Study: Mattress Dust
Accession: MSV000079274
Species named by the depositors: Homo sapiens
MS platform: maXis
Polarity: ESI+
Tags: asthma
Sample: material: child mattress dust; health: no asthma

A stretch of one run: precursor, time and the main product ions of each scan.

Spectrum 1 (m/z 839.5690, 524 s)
strong (>30%): 839.5682
weak (<5%): 133.0853 177.1158 425.2112 545.2818

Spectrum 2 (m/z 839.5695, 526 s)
strong (>30%): 839.5681
weak (<5%): 177.1128

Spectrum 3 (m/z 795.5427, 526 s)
strong (>30%): 795.5422
weak (<5%): 177.1147 425.2145

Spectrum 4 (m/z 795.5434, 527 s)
strong (>30%): 795.5432
weak (<5%): 133.0838 177.1102 425.2078 793.5394

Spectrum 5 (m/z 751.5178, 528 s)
strong (>30%): 751.5175
weak (<5%): 750.5593

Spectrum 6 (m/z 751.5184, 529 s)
strong (>30%): 751.5169
weak (<5%): 750.5607

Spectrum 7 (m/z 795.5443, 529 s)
strong (>30%): 795.5430
weak (<5%): 707.4866

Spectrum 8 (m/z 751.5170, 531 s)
strong (>30%): 751.5160
weak (<5%): 750.5571

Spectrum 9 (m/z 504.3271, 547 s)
strong (>30%): 504.3260
medium (5-30%): 133.0854 221.1436 289.1674
weak (<5%): 144.0776

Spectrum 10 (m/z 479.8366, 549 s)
strong (>30%): 133.0879 144.0783 177.1140 333.1899 377.2202

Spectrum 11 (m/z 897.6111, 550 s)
strong (>30%): 897.6109
medium (5-30%): 369.2970 471.2363 472.2408 473.2378
weak (<5%): 370.3040

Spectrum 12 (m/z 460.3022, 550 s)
strong (>30%): 460.3014
medium (5-30%): 133.0841 144.0769 177.1146 377.2119 457.3059

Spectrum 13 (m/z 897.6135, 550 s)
strong (>30%): 471.2364 897.6113
medium (5-30%): 369.2982 472.2393
weak (<5%): 177.1108 370.3036 473.2418

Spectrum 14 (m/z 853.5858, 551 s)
strong (>30%): 853.5832
weak (<5%): 133.0858 369.3038 471.2333 850.6456

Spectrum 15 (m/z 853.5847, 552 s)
strong (>30%): 853.5836
weak (<5%): 369.2977 449.2466 471.2338 849.6447

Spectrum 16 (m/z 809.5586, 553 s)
strong (>30%): 809.5576
weak (<5%): 177.1124 386.3961 471.2349 806.6012

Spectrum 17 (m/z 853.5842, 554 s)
strong (>30%): 853.5828
weak (<5%): 515.2560

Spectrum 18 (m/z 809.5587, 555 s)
strong (>30%): 809.5579
weak (<5%): 184.0707 471.2336 806.6102

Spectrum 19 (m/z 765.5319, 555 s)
strong (>30%): 765.5314
weak (<5%): 133.0859 427.2425 428.2540 429.2489

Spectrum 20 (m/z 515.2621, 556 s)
strong (>30%): 515.2606
medium (5-30%): 142.9387
weak (<5%): 395.3179 435.3040

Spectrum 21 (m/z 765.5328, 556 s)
strong (>30%): 765.5324
weak (<5%): 133.0880

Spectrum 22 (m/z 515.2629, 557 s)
strong (>30%): 515.2615
medium (5-30%): 142.9382
weak (<5%): 395.3119 396.3171 435.3047 436.3091 513.3735

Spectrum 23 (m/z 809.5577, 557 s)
strong (>30%): 809.5565
medium (5-30%): 515.2572
weak (<5%): 721.4902

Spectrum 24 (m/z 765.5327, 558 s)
strong (>30%): 765.5320
weak (<5%): 133.0870

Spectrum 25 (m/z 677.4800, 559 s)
strong (>30%): 677.4806
weak (<5%): 674.5204

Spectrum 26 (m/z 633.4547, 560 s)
strong (>30%): 633.4539
weak (<5%): 457.3478

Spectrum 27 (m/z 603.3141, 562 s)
strong (>30%): 603.3137
medium (5-30%): 483.3636
weak (<5%): 142.9393 265.1016 484.3688 485.3661 499.3470 523.3577 524.3577 545.4056

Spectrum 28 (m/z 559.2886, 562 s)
strong (>30%): 559.2883
medium (5-30%): 142.9390 439.3377
weak (<5%): 133.0837 440.3389 479.3281

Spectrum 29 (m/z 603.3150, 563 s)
strong (>30%): 603.3135
medium (5-30%): 483.3645
weak (<5%): 239.0858 484.3694 523.3602 524.3615 545.4095 600.3679 600.4490

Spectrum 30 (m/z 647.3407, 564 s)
strong (>30%): 647.3406
weak (<5%): 527.3909 528.3995 543.3813 567.3801 643.9150

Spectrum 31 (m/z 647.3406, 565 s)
strong (>30%): 647.3406
medium (5-30%): 527.3878
weak (<5%): 528.3909 567.3806

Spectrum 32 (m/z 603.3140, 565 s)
strong (>30%): 603.3142
medium (5-30%): 483.3651
weak (<5%): 523.3511 599.8868 600.3895 601.3817

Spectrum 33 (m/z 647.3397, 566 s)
strong (>30%): 647.3383
medium (5-30%): 527.3865
weak (<5%): 133.0884 567.3716

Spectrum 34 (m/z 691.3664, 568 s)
strong (>30%): 691.3655
weak (<5%): 571.4186 688.4712 689.4608

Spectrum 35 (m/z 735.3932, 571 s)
strong (>30%): 735.3918
weak (<5%): 177.1149 379.2818 615.4369 633.4546 634.4573 635.4619 732.4906 733.4511

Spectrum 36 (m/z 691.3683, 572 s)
strong (>30%): 691.3680
weak (<5%): 571.4229 572.4211 591.4365 688.4609

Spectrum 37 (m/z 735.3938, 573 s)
strong (>30%): 735.3936
weak (<5%): 177.1133 379.2794 615.4416 634.4492 635.4553 732.5020

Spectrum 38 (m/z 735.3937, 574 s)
strong (>30%): 735.3940
medium (5-30%): 379.2794 733.4780
weak (<5%): 369.2943 731.4852 732.4965

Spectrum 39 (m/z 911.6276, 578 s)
strong (>30%): 911.6262

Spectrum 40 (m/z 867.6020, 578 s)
strong (>30%): 867.6021
weak (<5%): 863.6416
